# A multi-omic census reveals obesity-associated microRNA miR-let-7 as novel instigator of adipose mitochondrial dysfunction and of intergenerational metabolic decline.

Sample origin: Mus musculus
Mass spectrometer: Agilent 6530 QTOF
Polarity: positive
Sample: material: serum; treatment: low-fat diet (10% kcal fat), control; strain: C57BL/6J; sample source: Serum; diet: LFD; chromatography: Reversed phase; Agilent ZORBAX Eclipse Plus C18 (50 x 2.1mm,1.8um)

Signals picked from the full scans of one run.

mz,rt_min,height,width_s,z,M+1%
319.137,4.15,1.7e5,2,1,13
314.182,4.15,1.3e5,2,1,14
297.155,4.15,4.0e4,2,1,16
335.110,4.15,1.5e4,2,-,-
341.119,4.16,1.5e4,2,1,16
284.173,4.16,4.7e3,2,-,-
289.126,4.16,9.7e3,2,1,12
407.161,4.16,4.3e3,2,-,-
89.508,4.17,5.7e3,12,-,-
231.120,4.18,6.0e3,2,-,-
583.211,4.18,5.0e3,2,1,22
209.139,4.18,4.7e3,2,-,-
539.246,4.19,4.2e4,3,1,24
561.228,4.19,4.1e4,2,1,21
295.129,4.19,2.9e4,2,1,17
556.272,4.19,1.8e4,2,1,24
210.113,4.22,1.4e4,2,-,-
232.095,4.22,1.2e4,2,-,-
344.229,4.22,2.3e5,2,1,15
349.184,4.22,9.6e4,2,1,15
327.202,4.22,4.0e4,2,1,16
365.157,4.22,1.1e4,2,-,-
318.199,4.22,1.1e4,3,-,-
901.896,4.22,7.0e3,2,2,95
192.069,4.22,6.1e3,2,-,-
350.185,4.23,1.2e4,3,-,-
246.170,4.23,1.7e4,2,1,12
820.869,4.25,2.1e5,2,2,86
831.858,4.25,1.8e4,2,2,82
547.582,4.25,1.1e4,2,3,84
476.271,4.25,1.0e4,2,1,27
605.254,4.25,2.6e4,2,1,25
823.255,4.25,6.1e3,3,2,70
811.274,4.25,4.8e3,3,2,76
771.293,4.26,4.4e4,3,2,72
583.273,4.26,1.6e4,2,1,26
600.299,4.26,1.4e4,2,1,29
838.230,4.26,7.9e3,3,2,75
782.284,4.26,6.8e3,3,2,85
830.245,4.26,4.7e3,3,2,67
358.208,4.26,1.0e5,2,1,15
363.163,4.26,9.4e4,2,1,14
341.181,4.26,1.3e4,2,1,22
729.367,4.26,9.8e3,2,2,77
379.137,4.27,9.6e3,2,1,14
160.097,4.27,5.4e3,2,-,-
246.171,4.28,2.1e4,2,1,14
333.151,4.28,6.4e3,2,1,12
130.159,4.28,1.9e4,8,1,11
770.344,4.28,8.3e3,2,2,89
328.196,4.28,6.4e3,2,1,21
317.121,4.28,6.1e3,2,-,-
577.765,4.29,7.7e3,2,2,60
217.098,4.30,2.8e4,2,1,17
144.081,4.30,4.5e3,2,-,-
409.183,4.31,5.5e3,2,-,-
388.255,4.31,1.2e5,2,1,17
393.210,4.31,3.8e4,2,1,17
649.280,4.31,1.5e4,2,1,27
627.299,4.31,1.4e4,2,1,30
644.325,4.31,1.2e4,2,1,33
371.228,4.31,1.2e4,2,-,-
409.188,4.31,5.6e3,4,-,-
325.145,4.31,4.5e3,2,2,33
275.147,4.33,8.6e3,2,-,-
253.164,4.33,6.2e3,2,-,-
270.191,4.33,9.7e3,2,-,-
334.140,4.34,9.8e3,2,1,21
402.234,4.35,8.4e4,2,1,18
407.189,4.35,4.2e4,2,1,18
429.170,4.35,1.0e4,2,-,-
497.189,4.35,7.8e3,2,1,36
423.163,4.35,6.5e3,3,1,18
385.205,4.35,6.1e3,3,-,-
260.090,4.36,2.6e4,3,-,-
220.097,4.36,1.8e4,2,1,13
497.192,4.36,9.1e3,3,1,31
385.208,4.36,5.4e3,2,-,-
347.158,4.36,8.5e3,2,2,30
693.306,4.36,6.4e3,2,1,29
141.959,4.36,6.1e3,32,-,-
671.325,4.36,4.6e3,2,1,37
688.351,4.37,6.9e3,2,1,36
336.166,4.37,5.4e3,2,-,-
377.178,4.37,4.1e3,2,-,-
372.223,4.37,7.0e3,2,1,19
432.280,4.38,5.6e4,2,1,23
437.236,4.38,1.7e4,2,1,20
308.033,4.38,1.7e4,2,-,-
166.087,4.38,1.1e4,2,1,11
330.015,4.38,7.4e3,2,-,-
160.096,4.38,5.6e3,2,-,-
415.253,4.38,4.2e3,2,-,-
361.148,4.39,6.3e3,2,-,-
121.051,4.40,1.2e5,27,-,-
122.059,4.41,4.7e4,2,1,7
366.694,4.41,6.3e3,2,-,-
369.172,4.41,6.2e3,2,2,36
358.183,4.41,4.7e3,2,2,36
802.904,4.42,1.2e4,2,2,93
